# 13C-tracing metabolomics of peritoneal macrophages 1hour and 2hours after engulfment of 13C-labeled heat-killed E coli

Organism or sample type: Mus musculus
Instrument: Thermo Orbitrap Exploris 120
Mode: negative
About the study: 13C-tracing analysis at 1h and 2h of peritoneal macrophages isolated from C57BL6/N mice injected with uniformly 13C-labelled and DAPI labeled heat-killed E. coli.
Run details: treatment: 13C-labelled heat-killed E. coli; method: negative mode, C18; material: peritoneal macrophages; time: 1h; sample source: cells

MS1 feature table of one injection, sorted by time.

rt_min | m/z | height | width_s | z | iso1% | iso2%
2.67 | 278.055 | 1.4e5 | 3 | - | - | -
2.67 | 341.216 | 1.3e5 | 2 | - | - | -
2.67 | 748.487 | 1.2e5 | 3 | - | - | -
2.68 | 118.927 | 1.0e6 | 2 | - | - | -
2.68 | 91.317 | 2.9e5 | 2 | - | - | -
2.68 | 525.201 | 2.9e5 | 13 | - | - | -
2.68 | 527.254 | 1.7e5 | 10 | - | - | -
2.68 | 671.949 | 1.4e5 | 2 | - | - | -
2.68 | 327.180 | 1.3e5 | 7 | - | - | -
2.68 | 194.906 | 1.1e5 | 2 | - | - | -
2.68 | 680.472 | 2.1e5 | 3 | - | - | -
2.68 | 591.334 | 1.5e5 | 6 | - | - | -
2.68 | 298.156 | 1.3e5 | 3 | - | - | -
2.68 | 87.393 | 1.3e5 | 16 | - | - | -
2.68 | 490.938 | 1.2e5 | 4 | - | - | -
2.69 | 826.569 | 6.3e5 | 4 | 1 | 27 | -
2.69 | 467.081 | 2.4e5 | 1 | - | - | -
2.69 | 299.259 | 2.1e5 | 3 | - | - | -
2.69 | 849.549 | 1.4e5 | 3 | - | - | -
2.69 | 584.516 | 4.6e5 | 3 | - | - | -
2.69 | 465.085 | 4.0e5 | 2 | - | - | -
2.69 | 790.552 | 2.2e5 | 3 | - | - | -
2.69 | 335.236 | 2.0e5 | 6 | - | - | -
2.69 | 351.231 | 1.0e5 | 3 | - | - | -
2.69 | 659.544 | 7.3e5 | 2 | 1 | 50 | -
2.69 | 369.267 | 5.4e5 | 2 | - | - | -
2.69 | 443.235 | 2.1e5 | 2 | - | - | -
2.69 | 557.321 | 1.7e5 | 6 | - | - | -
2.69 | 523.341 | 1.2e5 | 6 | - | - | -
2.69 | 135.042 | 1.2e5 | 6 | - | - | -
2.69 | 727.610 | 1.1e5 | 2 | - | - | -
2.69 | 339.327 | 1.0e5 | 2 | - | - | -
2.69 | 461.349 | 9.7e4 | 2 | - | - | -
2.70 | 813.549 | 5.0e5 | 15 | - | - | -
2.70 | 365.278 | 4.8e5 | 3 | - | - | -
2.70 | 798.537 | 3.3e5 | 3 | - | - | -
2.70 | 509.342 | 2.5e5 | 5 | - | - | -
2.70 | 502.957 | 1.5e5 | 12 | - | - | -
2.70 | 821.553 | 1.4e5 | 2 | - | - | -
2.70 | 349.205 | 1.4e5 | 3 | - | - | -
2.70 | 508.887 | 1.2e5 | 1 | - | - | -
2.70 | 398.258 | 1.2e5 | 3 | - | - | -
2.70 | 737.518 | 9.9e4 | 2 | - | - | -
2.70 | 699.981 | 2.0e5 | 12 | - | - | -
2.70 | 939.597 | 1.8e5 | 2 | - | - | -
2.70 | 711.980 | 1.5e5 | 5 | - | - | -
2.70 | 736.483 | 1.1e5 | 2 | - | - | -
2.70 | 770.529 | 1.1e5 | 3 | - | - | -
2.70 | 534.921 | 9.8e4 | 2 | - | - | -
2.71 | 365.253 | 5.3e5 | 2 | - | - | -
2.71 | 365.284 | 2.3e5 | 5 | - | - | -
2.71 | 536.918 | 2.0e5 | 6 | - | - | -
2.71 | 127.341 | 1.4e5 | 2 | - | - | -
2.71 | 391.289 | 1.4e5 | 4 | - | - | -
2.71 | 149.995 | 1.2e5 | 2 | - | - | -
2.71 | 661.376 | 1.1e5 | 5 | - | - | -
2.71 | 125.900 | 1.0e5 | 3 | - | - | -
2.71 | 812.545 | 9.0e5 | 20 | - | - | -
2.71 | 254.221 | 6.1e5 | 3 | - | - | -
2.71 | 465.322 | 4.7e5 | 2 | - | - | -
2.71 | 503.209 | 4.2e5 | 18 | - | - | -
2.71 | 556.317 | 3.9e5 | 7 | - | - | -
2.71 | 847.570 | 3.4e5 | 2 | - | - | -
2.71 | 91.317 | 3.0e5 | 4 | - | - | -
2.71 | 698.469 | 2.9e5 | 6 | - | - | -
2.71 | 761.582 | 2.7e5 | 15 | - | - | -
2.71 | 505.206 | 2.1e5 | 10 | - | - | -
2.71 | 816.576 | 2.1e5 | 11 | - | - | -
2.71 | 665.317 | 1.9e5 | 9 | - | - | -
2.71 | 770.626 | 1.7e5 | 2 | - | - | -
2.71 | 160.868 | 1.4e5 | 22 | - | - | -
2.71 | 526.203 | 1.4e5 | 2 | - | - | -
2.71 | 597.368 | 1.3e5 | 2 | - | - | -
2.71 | 871.691 | 1.1e5 | 4 | - | - | -
2.71 | 818.591 | 9.0e4 | 2 | - | - | -
2.72 | 839.564 | 8.7e5 | 25 | - | - | -
2.72 | 128.010 | 3.1e5 | 3 | - | - | -
2.72 | 134.897 | 2.8e5 | 1 | - | - | -
2.72 | 509.381 | 2.4e5 | 2 | - | - | -
2.72 | 97.328 | 2.3e5 | 4 | - | - | -
2.72 | 822.559 | 2.2e5 | 4 | - | - | -
2.72 | 790.540 | 2.1e5 | 1 | - | - | -
2.72 | 500.960 | 1.9e5 | 13 | - | - | -
2.72 | 772.633 | 1.8e5 | 2 | - | - | -
2.72 | 430.215 | 1.8e5 | 2 | - | - | -
2.72 | 558.314 | 1.6e5 | 5 | - | - | -
2.72 | 596.348 | 1.6e5 | 2 | - | - | -
2.72 | 740.539 | 1.5e5 | 5 | - | - | -
2.72 | 832.514 | 1.5e5 | 8 | - | - | -
2.72 | 278.188 | 1.0e5 | 3 | - | - | -
2.72 | 313.165 | 9.4e4 | 3 | - | - | -
2.72 | 169.834 | 1.7e5 | 1 | - | - | -
2.73 | 112.999 | 1.6e5 | 3 | - | - | -
2.73 | 80.917 | 6.7e5 | 39 | - | - | -
2.73 | 761.535 | 2.2e5 | 2 | - | - | -
2.73 | 807.501 | 2.1e5 | 10 | - | - | -
2.73 | 814.557 | 1.9e5 | 8 | - | - | -
2.73 | 539.326 | 1.5e5 | 2 | - | - | -
2.73 | 713.493 | 1.5e5 | 6 | - | - | -
2.73 | 660.381 | 1.2e5 | 8 | - | - | -
